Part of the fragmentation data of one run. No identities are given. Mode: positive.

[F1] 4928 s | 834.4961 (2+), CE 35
large, > 25 %: 604.5675	740.6905	1395.7416	1396.8373
medium, 5–25 %: 468.2889	689.6812	698.4980	816.6213	1123.5492	1207.6780

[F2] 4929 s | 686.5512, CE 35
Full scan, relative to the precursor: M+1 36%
large, > 25 %: 254.1801	294.3200	521.4673	566.5080	640.1598	668.5806
medium, 5–25 %: 539.8751	571.0472	603.5755

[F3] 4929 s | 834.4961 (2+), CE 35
large, > 25 %: 604.6164	698.5421	740.7807	1395.6996	1396.7703
medium, 5–25 %: 468.2883	689.7085	741.6650	1123.4644	1207.7024

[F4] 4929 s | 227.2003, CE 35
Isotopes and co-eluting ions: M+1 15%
large, > 25 %: 192.2199	210.1958
small, ≤ 5 %: 142.9893	157.1568	157.9854

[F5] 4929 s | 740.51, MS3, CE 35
large, > 25 %: 604.4472
medium, 5–25 %: 263.0608	346.0426	422.9030	436.3437	597.3637	678.3520

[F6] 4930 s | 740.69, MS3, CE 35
large, > 25 %: 604.4972
medium, 5–25 %: 318.5031	371.2106	416.9412	711.0594	712.4451
small, ≤ 5 %: 274.2609	536.6423	556.3116	579.2644

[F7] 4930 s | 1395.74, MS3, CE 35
large, > 25 %: 656.3921	881.8141	989.5793	1011.8618	1123.2686	1207.6863
medium, 5–25 %: 693.4314	711.6941	1126.5076	1351.9913

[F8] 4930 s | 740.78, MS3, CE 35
large, > 25 %: 604.7734	700.1815
medium, 5–25 %: 401.4386	453.4730	563.5114	644.5286	671.5869	678.8970	686.5101	703.4138

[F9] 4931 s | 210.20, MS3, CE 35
large, > 25 %: 192.2193
medium, 5–25 %: 135.0578
small, ≤ 5 %: 94.8398	110.0540	111.9753	123.9959	135.9828	140.1295	151.4820	182.1653

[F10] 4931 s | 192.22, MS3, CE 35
large, > 25 %: 107.1390	108.0317	121.9845	136.0821	150.0512
medium, 5–25 %: 81.0750	94.9882	108.7841	135.0052	163.1131

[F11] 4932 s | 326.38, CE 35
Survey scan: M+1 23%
large, > 25 %: 186.2395
small, ≤ 5 %: 184.1456

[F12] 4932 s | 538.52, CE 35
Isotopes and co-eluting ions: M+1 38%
large, > 25 %: 520.3304
medium, 5–25 %: 503.1735
small, ≤ 5 %: 466.5270

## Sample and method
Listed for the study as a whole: food metagenome, blank sample
MS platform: LTQ-FT (Thermo Fisher Scientific)
Run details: organism: food metagenome; food: Cheese (Parmesan)
Study: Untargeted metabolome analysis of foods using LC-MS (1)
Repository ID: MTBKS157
